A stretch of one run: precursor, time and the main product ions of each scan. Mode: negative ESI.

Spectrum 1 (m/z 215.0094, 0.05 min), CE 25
215.0093 | 999
215.1273 | 10
214.9597 | 8
215.0482 | 7
215.0572 | 6

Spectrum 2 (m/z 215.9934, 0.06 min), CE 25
215.9932 | 999
157.8623 | 328
125.8722 | 223
144.0079 | 23
170.8699 | 14
122.8935 | 9

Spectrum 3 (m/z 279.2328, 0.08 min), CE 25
279.2324 | 999
139.9594 | 30

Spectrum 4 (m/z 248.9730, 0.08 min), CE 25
248.9729 | 999
112.9847 | 17
204.8967 | 8

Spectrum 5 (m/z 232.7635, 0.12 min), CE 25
134.8644 | 999
132.8668 | 752
232.7638 | 663
188.9418 | 198
159.0655 | 160
116.9196 | 134
176.9422 | 117
100.9247 | 113
97.0650 | 70
144.9516 | 64

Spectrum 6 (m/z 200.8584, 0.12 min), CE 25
200.8586 | 999
139.1113 | 158
99.9249 | 148
157.0855 | 85
183.1019 | 85
139.0753 | 41
157.1231 | 36
183.0655 | 34
129.1735 | 30

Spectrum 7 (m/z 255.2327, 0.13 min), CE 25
255.2321 | 999
219.8452 | 70

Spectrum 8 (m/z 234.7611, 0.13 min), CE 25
134.8643 | 999
234.7607 | 651
136.8618 | 511
132.8672 | 183
191.0705 | 61
188.0914 | 55
229.0315 | 51

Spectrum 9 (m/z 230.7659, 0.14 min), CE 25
132.8669 | 999
230.7661 | 282
184.9504 | 129
157.8626 | 53
182.8971 | 43
93.9707 | 35
89.9243 | 30
105.1318 | 30

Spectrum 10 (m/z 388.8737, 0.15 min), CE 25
174.9559 | 999
276.8962 | 273
165.7587 | 187
87.3199 | 150
144.7363 | 148
133.4906 | 138
124.0922 | 134

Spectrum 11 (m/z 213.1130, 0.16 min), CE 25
118.8945 | 999
213.1130 | 956
141.8939 | 928
112.9841 | 483
169.1226 | 463
151.1121 | 312
168.8910 | 259
169.0861 | 245
155.8669 | 217
118.9235 | 178

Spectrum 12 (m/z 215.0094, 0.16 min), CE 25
215.0093 | 999
215.1273 | 13
214.9601 | 9
215.0479 | 6
215.0578 | 6

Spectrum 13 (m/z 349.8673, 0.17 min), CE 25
227.4113 | 999
98.2711 | 536
342.6936 | 501
107.9081 | 463
75.3798 | 440
76.6022 | 432
95.8328 | 380

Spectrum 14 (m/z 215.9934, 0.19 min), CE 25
215.9928 | 999
157.8623 | 148
125.8723 | 137
144.0078 | 17
170.8696 | 12
126.8799 | 6
122.8928 | 6

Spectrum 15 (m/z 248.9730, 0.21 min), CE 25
248.9729 | 999
112.9841 | 15
204.8966 | 8

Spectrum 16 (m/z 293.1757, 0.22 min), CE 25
236.1053 | 999
293.1777 | 618
221.1553 | 525
220.1467 | 147
193.1597 | 145

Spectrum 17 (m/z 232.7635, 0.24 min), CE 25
134.8643 | 999
132.8668 | 727
232.7636 | 615
188.9416 | 108
159.0656 | 84
116.9198 | 72
97.0644 | 45
186.9450 | 35
110.9352 | 33
132.9394 | 28

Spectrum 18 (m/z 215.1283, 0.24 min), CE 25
215.1276 | 999
157.8619 | 674
125.8723 | 672

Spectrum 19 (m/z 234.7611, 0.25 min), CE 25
134.8645 | 999
234.7611 | 616
136.8619 | 406
132.8671 | 140
231.0909 | 39

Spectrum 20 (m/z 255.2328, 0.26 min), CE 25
255.2323 | 999
219.8460 | 37

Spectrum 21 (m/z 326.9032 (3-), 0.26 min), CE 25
190.9281 | 999
146.9379 | 709
180.8992 | 666
136.9085 | 633
283.2430 | 141
769.4559 | 139
677.9416 | 129
883.9343 | 124
332.0573 | 123
360.2874 | 122

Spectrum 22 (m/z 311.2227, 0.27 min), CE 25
311.2261 | 999
174.9552 | 981
293.2122 | 279
136.9090 | 267
75.0076 | 210
300.7044 | 130
200.0057 | 120

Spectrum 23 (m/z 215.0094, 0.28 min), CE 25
215.0092 | 999
215.1275 | 11
215.0580 | 8
215.0483 | 6
214.9598 | 5

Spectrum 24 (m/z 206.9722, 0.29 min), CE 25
162.9820 | 999
206.9723 | 519
118.9919 | 145

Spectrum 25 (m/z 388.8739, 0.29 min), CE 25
174.9552 | 999
229.8071 | 284
301.2377 | 177
227.2147 | 156
202.2022 | 150
104.0561 | 141

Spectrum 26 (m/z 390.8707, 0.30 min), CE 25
255.2337 | 999
84.9774 | 971
144.9046 | 951
118.0435 | 830

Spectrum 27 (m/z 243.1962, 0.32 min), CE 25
174.9553 | 999
243.1986 | 434
146.9606 | 263
225.1491 | 135
125.0949 | 66
198.9853 | 62

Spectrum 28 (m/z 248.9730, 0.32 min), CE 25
248.9729 | 999
112.9844 | 17

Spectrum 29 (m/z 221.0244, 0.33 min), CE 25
221.0249 | 999
177.0344 | 839
152.0474 | 258
177.0907 | 159
133.0440 | 150
163.1543 | 75

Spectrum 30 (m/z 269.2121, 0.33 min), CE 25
269.2118 | 999
225.2221 | 35

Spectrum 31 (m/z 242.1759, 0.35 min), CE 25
242.1754 | 999
143.9086 | 847
112.9847 | 634
125.8986 | 495
196.9487 | 284
174.9558 | 266
124.8907 | 167
116.9274 | 121
197.9561 | 117
115.8924 | 113

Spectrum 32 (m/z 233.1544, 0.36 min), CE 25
233.1541 | 999
159.0654 | 86
188.9424 | 67
116.9191 | 54
132.8663 | 46
134.8653 | 42
97.0644 | 34
117.9283 | 34
124.0119 | 26
176.9424 | 26

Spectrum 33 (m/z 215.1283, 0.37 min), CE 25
157.8623 | 999
125.8722 | 955
215.1275 | 699

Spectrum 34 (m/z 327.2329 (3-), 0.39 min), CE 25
146.9379 | 999
190.9276 | 669
283.2422 | 440
301.2241 | 362
801.3627 | 355
98.2620 | 335
620.6599 | 329
673.0093 | 298

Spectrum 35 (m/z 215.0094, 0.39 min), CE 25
215.0092 | 999
215.1284 | 10
215.0575 | 7
214.9597 | 7
215.0484 | 7

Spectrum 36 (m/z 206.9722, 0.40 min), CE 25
162.9820 | 999
206.9720 | 484
118.9922 | 162
163.1132 | 30
121.0291 | 24
159.8591 | 23

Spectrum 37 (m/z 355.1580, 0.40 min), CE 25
355.1561 | 999
116.9273 | 272
301.2280 | 225
227.8639 | 174
265.1789 | 154

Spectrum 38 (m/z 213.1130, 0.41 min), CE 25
118.9232 | 999
213.1131 | 221
169.1223 | 76
99.9243 | 67
169.0861 | 62
112.9844 | 55
115.9195 | 53
195.1014 | 45
151.1122 | 37
155.8674 | 32

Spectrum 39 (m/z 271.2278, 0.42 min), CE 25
271.2279 | 999
271.1922 | 213
271.1588 | 68
271.0327 | 37

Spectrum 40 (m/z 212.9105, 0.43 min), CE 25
212.9104 | 999
118.9232 | 942
169.1227 | 69
151.1121 | 48
125.0962 | 24
195.1000 | 24
125.0591 | 20

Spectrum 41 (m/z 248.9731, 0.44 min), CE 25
248.9729 | 999
112.9846 | 6

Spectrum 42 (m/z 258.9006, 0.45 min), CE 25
200.8582 | 999
99.9246 | 151

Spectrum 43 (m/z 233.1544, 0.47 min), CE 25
233.1544 | 999
159.0654 | 99
97.0644 | 49
116.9192 | 34
100.9249 | 29
188.9426 | 29
197.8557 | 27
160.8596 | 24
219.9227 | 22

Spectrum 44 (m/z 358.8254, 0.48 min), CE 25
199.8504 | 999
229.4679 | 121
98.2688 | 86
143.7662 | 74
187.6208 | 74
152.7771 | 72
98.3964 | 67

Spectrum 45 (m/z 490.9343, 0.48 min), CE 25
125.9693 | 999
229.4817 | 957
91.8358 | 922

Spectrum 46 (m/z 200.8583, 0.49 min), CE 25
200.8576 | 999
99.9247 | 139

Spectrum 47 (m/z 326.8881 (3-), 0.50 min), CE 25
115.9195 | 999
222.8408 | 694
158.9751 | 666
144.9229 | 600
146.9375 | 273
200.8558 | 264
190.9281 | 246
231.5912 | 186
792.9492 | 150
599.8569 | 141

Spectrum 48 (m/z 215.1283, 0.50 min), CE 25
215.0092 | 999
215.1276 | 10
214.9597 | 7
215.0481 | 6
215.0574 | 6

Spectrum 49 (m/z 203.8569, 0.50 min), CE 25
203.8583 | 999
160.0398 | 112
168.0367 | 99
99.9248 | 93
119.1038 | 88

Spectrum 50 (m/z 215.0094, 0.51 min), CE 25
215.0093 | 999
214.9602 | 9
215.1274 | 8
215.0480 | 6
215.0577 | 6
214.9701 | 5

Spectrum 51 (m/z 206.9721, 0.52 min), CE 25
162.9820 | 999
206.9722 | 497
118.9921 | 130
99.9247 | 80
163.1119 | 64
121.0284 | 64
163.0039 | 63
161.0441 | 50
89.8615 | 44
98.9139 | 42

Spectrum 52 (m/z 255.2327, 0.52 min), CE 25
255.2323 | 999
211.1694 | 41

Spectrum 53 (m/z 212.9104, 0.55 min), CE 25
212.9103 | 999
118.9232 | 760
169.1225 | 66
151.1118 | 37
169.0862 | 30
195.1018 | 22
112.9842 | 21

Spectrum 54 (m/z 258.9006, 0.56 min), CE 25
200.8583 | 999
99.9247 | 156

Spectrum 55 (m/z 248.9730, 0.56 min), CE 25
248.9729 | 999
112.9841 | 6
180.9117 | 5

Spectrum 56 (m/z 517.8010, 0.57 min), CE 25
199.8506 | 999
253.1998 | 739
194.8127 | 660
365.0625 | 650

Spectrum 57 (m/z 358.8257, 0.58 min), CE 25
199.8505 | 999
301.2220 | 48
228.0415 | 44
144.9089 | 39
341.9871 | 29
115.9198 | 29
163.0630 | 28

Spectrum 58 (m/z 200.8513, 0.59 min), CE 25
99.9247 | 999

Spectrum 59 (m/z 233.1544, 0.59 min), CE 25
233.1543 | 999
159.0650 | 75
197.8563 | 50
100.9248 | 36
188.9425 | 29
110.9346 | 28
230.9865 | 27
97.0650 | 26
99.9246 | 22

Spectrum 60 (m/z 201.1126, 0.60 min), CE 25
99.9247 | 999
201.1124 | 79
100.9247 | 50

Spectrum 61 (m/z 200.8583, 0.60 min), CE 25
200.8578 | 999
99.9247 | 149

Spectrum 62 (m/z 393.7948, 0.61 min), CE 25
199.8509 | 999
228.9063 | 681
301.2172 | 627
321.1568 | 449
154.1335 | 398
124.1141 | 361
204.9212 | 338
203.0977 | 329

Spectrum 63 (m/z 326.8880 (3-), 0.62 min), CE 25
115.9198 | 999
158.9748 | 862
222.8404 | 836
144.9225 | 622
200.8571 | 191
100.9329 | 145
283.2455 | 145
98.2701 | 139
110.9403 | 124
146.9382 | 112

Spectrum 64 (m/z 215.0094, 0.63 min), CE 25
215.0093 | 999
215.1277 | 11
215.0586 | 8
214.9703 | 6
214.9612 | 6
215.0483 | 5

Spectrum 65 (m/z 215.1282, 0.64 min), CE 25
215.0093 | 999
215.1273 | 12
214.9597 | 7
215.0479 | 7
215.0575 | 6

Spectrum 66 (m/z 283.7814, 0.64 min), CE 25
283.7810 | 999
199.8499 | 112
276.2014 | 24
158.0521 | 23

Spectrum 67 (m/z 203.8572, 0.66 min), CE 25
203.8586 | 999
100.9253 | 151
142.9250 | 133
178.0507 | 106
81.1059 | 87

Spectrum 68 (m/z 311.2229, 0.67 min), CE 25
311.2248 | 999
174.9552 | 638
293.2101 | 302
113.9258 | 114
301.2050 | 112
168.0464 | 105
75.9216 | 100

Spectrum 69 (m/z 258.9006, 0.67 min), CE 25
200.8583 | 999
99.9247 | 138

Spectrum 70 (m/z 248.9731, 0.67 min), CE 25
248.9730 | 999
112.9842 | 6

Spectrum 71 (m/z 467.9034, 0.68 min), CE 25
291.7624 | 999
299.9914 | 602
144.8895 | 488
359.4264 | 467
301.2164 | 463
168.0433 | 459
199.8505 | 424
247.8262 | 406
255.1225 | 401
188.7816 | 393

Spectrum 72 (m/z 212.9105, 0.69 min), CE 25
212.9104 | 999
118.9232 | 883
169.1230 | 63
115.9200 | 42
151.1115 | 38
195.1022 | 36
169.0871 | 34
102.0308 | 25
146.9249 | 23
110.9312 | 23

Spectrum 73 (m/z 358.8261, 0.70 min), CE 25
199.8506 | 999
228.0517 | 57
115.9200 | 31
300.7824 | 27
206.8482 | 25
141.0554 | 23

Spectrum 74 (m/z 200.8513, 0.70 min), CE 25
99.9247 | 999

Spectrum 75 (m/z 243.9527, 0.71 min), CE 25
200.8506 | 999
115.9197 | 615
158.9749 | 399
215.8467 | 250
199.8497 | 211
217.9004 | 110
185.8630 | 105
203.8746 | 96
100.9327 | 75
116.9274 | 71

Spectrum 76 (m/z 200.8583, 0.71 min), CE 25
200.8579 | 999
99.9247 | 143

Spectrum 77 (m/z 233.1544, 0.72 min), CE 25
233.1544 | 999
159.0660 | 81
97.0647 | 43
188.9422 | 41
164.1028 | 21
174.2077 | 21
144.8986 | 21
113.0233 | 21
97.9675 | 18

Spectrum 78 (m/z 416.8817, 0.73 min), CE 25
170.0816 | 999
98.2675 | 993
338.6469 | 987
229.8626 | 970
87.3873 | 778
152.5971 | 773

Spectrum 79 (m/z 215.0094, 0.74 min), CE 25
215.0093 | 999
215.1281 | 12
214.9606 | 8
215.0587 | 6
214.9702 | 5
215.0482 | 5

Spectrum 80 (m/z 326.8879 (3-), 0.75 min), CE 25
115.9197 | 999
158.9747 | 799
222.8405 | 750
144.9227 | 583
200.8573 | 282
100.9327 | 139
283.2424 | 118
75.0072 | 98
773.6010 | 92
366.9632 | 87

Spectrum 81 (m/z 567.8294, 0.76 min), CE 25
387.7021 | 999
301.2126 | 767
231.0810 | 601
487.8262 | 556
412.0872 | 521
327.7862 | 496

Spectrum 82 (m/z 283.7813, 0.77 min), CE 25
283.7814 | 999
199.8505 | 85
276.9563 | 25
167.0294 | 24
188.1566 | 24
240.0609 | 24
202.9854 | 22

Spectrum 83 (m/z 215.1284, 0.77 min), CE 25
215.0094 | 999
215.1272 | 10
214.9599 | 8
215.0482 | 6
215.0574 | 5

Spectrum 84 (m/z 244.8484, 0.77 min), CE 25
200.8585 | 999
99.9247 | 382
201.8489 | 252
116.9200 | 72
220.8676 | 41

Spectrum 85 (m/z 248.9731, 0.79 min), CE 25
248.9729 | 999
112.9848 | 6

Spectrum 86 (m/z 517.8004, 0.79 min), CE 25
199.8500 | 999
200.8579 | 690
230.0775 | 472
130.8528 | 309
76.0956 | 290
108.0179 | 282
79.0334 | 263
123.1130 | 263

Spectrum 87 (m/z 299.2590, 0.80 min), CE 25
199.8503 | 999
299.2592 | 462
197.8552 | 176
222.8410 | 104
116.9279 | 80
115.9197 | 67
198.8566 | 44
200.8498 | 40
75.0071 | 38

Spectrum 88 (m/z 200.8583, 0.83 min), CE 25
200.8577 | 999
99.9247 | 141

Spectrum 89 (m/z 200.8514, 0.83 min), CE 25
99.9247 | 999

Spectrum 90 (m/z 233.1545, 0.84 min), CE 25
233.1543 | 999
159.0653 | 80
230.9841 | 31
176.9408 | 30
97.0646 | 30
188.9420 | 28
100.9247 | 27

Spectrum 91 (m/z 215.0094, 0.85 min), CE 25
215.0093 | 999
214.9599 | 9
215.1272 | 9
215.0481 | 6
215.0576 | 6
215.0728 | 5

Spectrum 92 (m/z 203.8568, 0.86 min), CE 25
203.8576 | 999
100.9252 | 116
178.0508 | 105

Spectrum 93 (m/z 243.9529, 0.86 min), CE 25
200.8504 | 999
115.9197 | 844
158.9749 | 442
215.8456 | 317
199.8506 | 188
228.0536 | 124
217.9009 | 114
203.8751 | 112
100.9323 | 107
185.8636 | 95

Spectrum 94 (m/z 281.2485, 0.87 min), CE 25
281.2480 | 999
216.8452 | 51
115.0078 | 39

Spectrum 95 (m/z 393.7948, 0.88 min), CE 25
229.1529 | 999
301.2201 | 499
188.4316 | 405

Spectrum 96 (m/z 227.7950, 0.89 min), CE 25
99.9247 | 999
227.7950 | 619
168.0291 | 120

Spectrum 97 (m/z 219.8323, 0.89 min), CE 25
160.8413 | 999
215.8463 | 108
161.8565 | 74
129.8664 | 62
161.8420 | 59
201.8666 | 33
183.8789 | 31

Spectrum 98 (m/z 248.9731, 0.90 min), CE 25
248.9729 | 999
124.0064 | 21

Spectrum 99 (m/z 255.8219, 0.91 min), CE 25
219.8449 | 999
124.0064 | 933
166.0173 | 84
255.8222 | 76
134.8941 | 70
136.8908 | 63
196.0259 | 61
219.8963 | 30
217.9000 | 27
176.0273 | 24

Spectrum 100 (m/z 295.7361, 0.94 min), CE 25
134.8936 | 999
164.0696 | 800
164.0566 | 744
253.0591 | 400
295.7365 | 162
259.8954 | 149
124.0062 | 133
164.0840 | 118

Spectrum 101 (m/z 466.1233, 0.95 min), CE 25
124.0064 | 999
79.9562 | 32

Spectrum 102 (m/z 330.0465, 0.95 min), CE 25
330.0464 | 999
270.0254 | 253
168.0296 | 54
226.0350 | 51
198.0405 | 45
242.0305 | 42
159.0288 | 22
157.0131 | 19
138.0186 | 18
196.0250 | 14

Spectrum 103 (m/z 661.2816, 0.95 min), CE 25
514.2839 | 999
661.2797 | 356
124.0064 | 47
226.7573 | 30

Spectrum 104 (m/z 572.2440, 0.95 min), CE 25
514.2841 | 999
572.2416 | 840
512.2698 | 85
124.0062 | 72
301.2240 | 21

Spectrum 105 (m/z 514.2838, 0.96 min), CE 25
514.2836 | 999
128.5672 | 11

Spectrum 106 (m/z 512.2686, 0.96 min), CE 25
512.2683 | 999
128.0633 | 10

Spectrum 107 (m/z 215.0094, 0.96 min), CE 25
215.0094 | 999
89.0232 | 10
179.0558 | 6
101.0233 | 5

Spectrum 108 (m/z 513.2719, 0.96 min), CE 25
513.2715 | 999
128.3142 | 11

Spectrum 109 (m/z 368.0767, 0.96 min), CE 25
124.0064 | 999
255.8997 | 40
197.8939 | 37
79.9561 | 33

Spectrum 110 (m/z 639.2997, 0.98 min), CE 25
514.2841 | 999
124.0061 | 23
271.0038 | 20
181.9654 | 20

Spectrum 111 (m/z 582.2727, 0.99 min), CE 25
514.2839 | 999
582.2715 | 60
124.0063 | 25

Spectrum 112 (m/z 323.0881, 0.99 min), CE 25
323.0882 | 999
174.0400 | 514
114.0186 | 285
263.0670 | 221
112.9845 | 66
78.9176 | 66
263.1028 | 46
124.0065 | 32
162.8380 | 20
142.9974 | 18

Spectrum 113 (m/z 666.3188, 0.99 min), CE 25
514.2841 | 999

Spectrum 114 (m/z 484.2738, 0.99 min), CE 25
484.2735 | 999
408.1589 | 25
124.0066 | 22
301.2035 | 19
189.0701 | 15
121.0660 | 9
142.0493 | 8

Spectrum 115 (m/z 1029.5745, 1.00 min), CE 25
514.2844 | 999

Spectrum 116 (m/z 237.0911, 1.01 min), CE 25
237.0914 | 999
193.0865 | 21
207.0405 | 15
193.1226 | 13
189.1138 | 13
209.0002 | 11
165.0747 | 11
124.0065 | 9
88.0391 | 9
110.9384 | 8

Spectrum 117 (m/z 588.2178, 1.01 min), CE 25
514.2839 | 999
588.2156 | 166
522.2027 | 92
332.1249 | 83
552.2078 | 53
512.2690 | 46
257.0935 | 40
344.1268 | 26
534.2020 | 22

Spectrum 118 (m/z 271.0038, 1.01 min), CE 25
124.0063 | 999
271.0040 | 87
173.0087 | 29
135.0302 | 24
203.0819 | 22

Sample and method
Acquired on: Thermo Q Exactive Plus Orbitrap
Method: negative mode, reversed phase C18
Run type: pooled QC
Sample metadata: material: Liver; chromatography: Reversed phase; ACQUITY UPLC CSH C18 (100 x 2.1mm,1.7um)
Study: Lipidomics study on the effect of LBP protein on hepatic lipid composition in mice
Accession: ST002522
